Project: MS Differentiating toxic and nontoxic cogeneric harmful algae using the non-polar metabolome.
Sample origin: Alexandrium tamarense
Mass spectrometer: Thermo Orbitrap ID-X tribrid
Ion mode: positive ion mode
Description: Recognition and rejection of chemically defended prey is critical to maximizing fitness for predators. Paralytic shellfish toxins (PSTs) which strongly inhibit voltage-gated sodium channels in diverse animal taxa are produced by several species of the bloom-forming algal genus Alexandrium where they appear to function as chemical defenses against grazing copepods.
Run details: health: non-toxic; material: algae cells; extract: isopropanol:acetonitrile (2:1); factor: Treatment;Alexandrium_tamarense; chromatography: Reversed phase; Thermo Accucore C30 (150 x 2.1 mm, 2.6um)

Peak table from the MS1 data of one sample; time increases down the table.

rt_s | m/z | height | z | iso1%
61 | 257.128 | 4.5e5 | - | -
61 | 266.212 | 3.2e5 | - | -
61 | 408.220 | 5.7e5 | 1 | 17
61 | 199.181 | 5.2e5 | - | -
61 | 453.278 | 5.1e5 | - | -
61 | 712.369 | 3.7e5 | 1 | 48
62 | 578.369 | 1.0e6 | 1 | 37
62 | 354.984 | 4.3e5 | - | -
62 | 576.353 | 7.6e5 | 1 | 40
62 | 698.390 | 5.4e5 | 1 | 39
63 | 415.212 | 4.5e5 | - | -
63 | 649.467 | 4.4e5 | 1 | 41
63 | 594.364 | 3.7e5 | 1 | 40
63 | 177.055 | 3.3e5 | - | -
65 | 477.380 | 2.1e6 | 1 | 32
65 | 463.364 | 2.1e6 | 1 | 28
65 | 393.286 | 1.1e6 | 1 | 24
65 | 421.317 | 9.1e5 | 1 | 25
65 | 446.311 | 8.0e5 | 1 | 33
65 | 371.290 | 7.0e5 | 1 | 16
65 | 376.259 | 6.7e5 | 1 | 23
65 | 271.144 | 5.5e5 | 1 | 15
66 | 225.196 | 5.0e5 | - | -
66 | 682.395 | 1.1e6 | 1 | 42
66 | 710.426 | 9.8e5 | 1 | 40
67 | 558.385 | 4.0e5 | 1 | 32
67 | 514.359 | 4.7e5 | 1 | 25
68 | 470.332 | 5.0e5 | 1 | 23
68 | 426.306 | 3.2e5 | - | -
68 | 516.332 | 1.6e6 | 1 | 33
68 | 702.494 | 1.3e6 | 1 | 41
68 | 1069.716 | 7.7e5 | 1 | 62
68 | 488.301 | 6.6e5 | 1 | 36
68 | 486.266 | 5.7e5 | 1 | 39
68 | 500.301 | 4.8e5 | 1 | 41
68 | 1086.743 | 4.6e5 | 1 | 74
68 | 438.197 | 3.9e5 | - | -
69 | 437.193 | 1.3e6 | 1 | 22
69 | 459.249 | 1.2e6 | - | -
69 | 503.312 | 1.1e6 | 1 | 35
69 | 397.201 | 7.7e5 | 1 | 26
69 | 442.259 | 7.7e5 | 1 | 25
69 | 281.138 | 3.5e5 | - | -
69 | 473.265 | 3.3e5 | 1 | 21
69 | 474.285 | 3.3e5 | - | -
70 | 658.468 | 4.0e5 | 1 | 49
70 | 800.604 | 1.0e6 | 1 | 53
70 | 814.619 | 4.4e5 | 1 | 48
71 | 354.984 | 1.8e6 | 1 | 6
71 | 244.264 | 1.0e6 | 1 | 19
71 | 662.463 | 6.8e5 | 1 | 48
71 | 271.144 | 6.7e5 | 1 | 15
71 | 623.112 | 6.5e5 | 1 | 24
71 | 639.387 | 5.1e5 | 1 | 33
71 | 637.127 | 4.9e5 | 1 | 21
71 | 536.007 | 4.9e5 | - | -
71 | 520.377 | 3.5e5 | 2 | 55
71 | 432.251 | 2.4e6 | 1 | 23
71 | 387.193 | 1.5e6 | 1 | 18
71 | 474.298 | 5.8e5 | 1 | 27
71 | 488.314 | 3.8e5 | 1 | 33
72 | 337.105 | 2.0e6 | 1 | 18
72 | 315.123 | 8.5e5 | 1 | 22
72 | 758.563 | 5.1e5 | 1 | 43
72 | 714.536 | 3.9e5 | 1 | 33
72 | 332.149 | 3.9e5 | 1 | 17
72 | 332.316 | 3.8e5 | 1 | 26
72 | 934.667 | 3.8e5 | 1 | 67
73 | 800.604 | 8.2e5 | 1 | 57
73 | 802.589 | 6.4e5 | 1 | 42
73 | 890.641 | 5.7e5 | 1 | 47
73 | 846.615 | 6.0e5 | 1 | 56
74 | 958.552 | 7.1e5 | 1 | 73
74 | 277.180 | 4.4e5 | 1 | 17
74 | 337.237 | 4.4e5 | 1 | 22
75 | 695.325 | 9.0e5 | 1 | 32
75 | 217.159 | 4.7e5 | 1 | 18
75 | 508.327 | 2.3e6 | 1 | 32
75 | 696.411 | 9.8e5 | 1 | 48
75 | 244.264 | 8.8e5 | - | -
75 | 800.604 | 6.8e5 | - | -
76 | 724.442 | 1.7e6 | 1 | 46
76 | 437.193 | 1.1e6 | 1 | 23
76 | 271.144 | 4.5e5 | - | -
77 | 528.374 | 3.5e5 | 1 | 28
77 | 414.321 | 3.9e5 | - | -
78 | 372.274 | 2.6e6 | 1 | 24
78 | 358.259 | 9.2e5 | 1 | 21
78 | 309.206 | 4.6e5 | 1 | 24
78 | 351.253 | 6.3e5 | 1 | 23
78 | 349.199 | 3.8e5 | 1 | 22
79 | 1069.716 | 1.1e6 | 1 | 53
79 | 360.311 | 1.1e6 | 1 | 26
79 | 492.353 | 1.0e6 | 1 | 22
79 | 675.359 | 4.1e5 | 1 | 47
79 | 1086.743 | 3.4e5 | 1 | 68
79 | 800.604 | 3.3e5 | 1 | 47
80 | 720.417 | 1.1e6 | 1 | 39
80 | 596.437 | 4.1e5 | 1 | 36
80 | 1091.698 | 4.0e5 | 1 | 71
80 | 508.384 | 6.7e5 | 1 | 27
80 | 552.411 | 5.9e5 | 1 | 36
80 | 420.332 | 3.4e5 | - | -
81 | 958.552 | 1.3e6 | 1 | 52
81 | 304.300 | 1.3e6 | 1 | 26
81 | 448.327 | 9.6e5 | 1 | 24
81 | 404.337 | 6.6e5 | 1 | 25
81 | 464.358 | 5.3e5 | 1 | 27
81 | 376.306 | 5.1e5 | 1 | 25
81 | 905.505 | 4.5e5 | 1 | 37
81 | 887.494 | 4.4e5 | 1 | 57
81 | 354.984 | 3.9e5 | - | -
82 | 474.343 | 3.7e5 | 1 | 33
82 | 877.468 | 5.4e5 | 1 | 48
83 | 576.353 | 3.5e5 | 1 | 34
84 | 806.438 | 4.5e5 | 1 | 37
84 | 382.316 | 4.1e5 | 1 | 28
84 | 297.326 | 2.9e6 | 1 | 21
84 | 492.353 | 2.4e6 | 1 | 27
86 | 536.358 | 8.2e5 | 1 | 39
86 | 458.288 | 4.1e5 | - | -
86 | 1043.555 | 1.5e6 | 1 | 68
86 | 257.190 | 1.1e6 | 1 | 17
86 | 493.280 | 1.0e6 | 1 | 24
86 | 511.290 | 1.0e6 | 1 | 38
86 | 512.358 | 6.5e5 | 1 | 29
86 | 331.227 | 4.9e5 | 1 | 20
86 | 1038.600 | 3.9e5 | 1 | 72
86 | 439.245 | 3.6e5 | 1 | 26
86 | 239.179 | 3.3e5 | 1 | 22
86 | 555.328 | 3.3e5 | 1 | 26
86 | 215.179 | 3.2e5 | - | -
87 | 354.984 | 6.3e5 | 1 | 16
87 | 692.416 | 2.8e6 | 1 | 44
87 | 664.384 | 1.2e6 | 1 | 44
87 | 629.347 | 6.6e5 | 1 | 52
88 | 637.229 | 7.2e5 | 1 | 36
88 | 669.340 | 3.2e5 | 1 | 39
88 | 542.390 | 4.4e5 | 1 | 28
88 | 586.416 | 3.8e5 | - | -
89 | 495.295 | 3.8e5 | - | -
89 | 498.364 | 3.8e5 | 1 | 30
89 | 525.344 | 1.4e6 | 1 | 26
90 | 718.401 | 1.4e6 | 1 | 37
91 | 724.442 | 1.1e6 | 1 | 46
91 | 293.211 | 5.7e5 | 1 | 20
91 | 398.326 | 5.5e5 | 1 | 26
91 | 275.201 | 4.4e5 | 1 | 16
91 | 696.411 | 4.4e5 | 1 | 50
91 | 338.269 | 3.7e5 | 1 | 20
92 | 335.258 | 3.5e5 | 1 | 32
92 | 558.364 | 2.6e6 | 1 | 32
92 | 163.075 | 1.7e6 | 1 | 12
92 | 343.154 | 1.5e6 | 1 | 20
92 | 365.136 | 1.4e6 | 1 | 17
92 | 752.473 | 6.9e5 | 1 | 44
92 | 430.259 | 4.3e5 | 1 | 37
92 | 677.379 | 3.8e5 | 1 | 37
92 | 360.181 | 3.5e5 | 1 | 23
92 | 333.242 | 3.5e5 | 1 | 24
93 | 512.358 | 3.0e6 | 1 | 24
93 | 513.306 | 9.4e5 | 1 | 32
93 | 1047.586 | 7.2e5 | 1 | 54
93 | 259.206 | 6.2e5 | 1 | 18
93 | 589.313 | 4.1e5 | 1 | 35
93 | 303.195 | 7.1e5 | 1 | 19
93 | 267.172 | 6.1e5 | 1 | 13
93 | 348.253 | 5.4e5 | 1 | 17
94 | 996.623 | 4.6e5 | 1 | 54
94 | 484.324 | 2.3e6 | 1 | 26
94 | 562.359 | 5.8e5 | - | -
94 | 305.211 | 5.5e5 | 1 | 16
94 | 365.269 | 5.5e5 | 1 | 29
94 | 646.326 | 5.3e5 | 1 | 31
94 | 272.295 | 4.1e5 | 1 | 25
94 | 323.222 | 3.4e5 | - | -
95 | 907.698 | 2.7e6 | 1 | 56
95 | 400.306 | 1.9e6 | 1 | 22
96 | 929.680 | 1.5e6 | 1 | 61
96 | 476.358 | 7.5e5 | 1 | 29
96 | 384.274 | 5.2e5 | 1 | 25
96 | 665.437 | 4.9e5 | 1 | 52
96 | 550.374 | 3.9e5 | 1 | 39
96 | 332.331 | 7.1e5 | 1 | 21
96 | 358.201 | 4.1e5 | 1 | 21
97 | 584.356 | 1.4e6 | 1 | 29
97 | 546.364 | 1.1e6 | 1 | 34
98 | 337.237 | 3.0e6 | 1 | 23
98 | 277.180 | 2.1e6 | 1 | 19
98 | 363.214 | 1.5e6 | 1 | 22
98 | 358.259 | 1.2e6 | 1 | 28
98 | 708.411 | 7.5e5 | 1 | 53
98 | 385.270 | 6.5e5 | - | -
98 | 928.621 | 5.1e5 | 1 | 46
98 | 414.321 | 4.4e5 | 1 | 33
98 | 249.185 | 3.4e5 | - | -
99 | 884.594 | 8.0e5 | 1 | 57
99 | 680.379 | 6.2e5 | 1 | 44
99 | 472.340 | 4.2e5 | 1 | 30
99 | 574.395 | 3.7e5 | 1 | 25
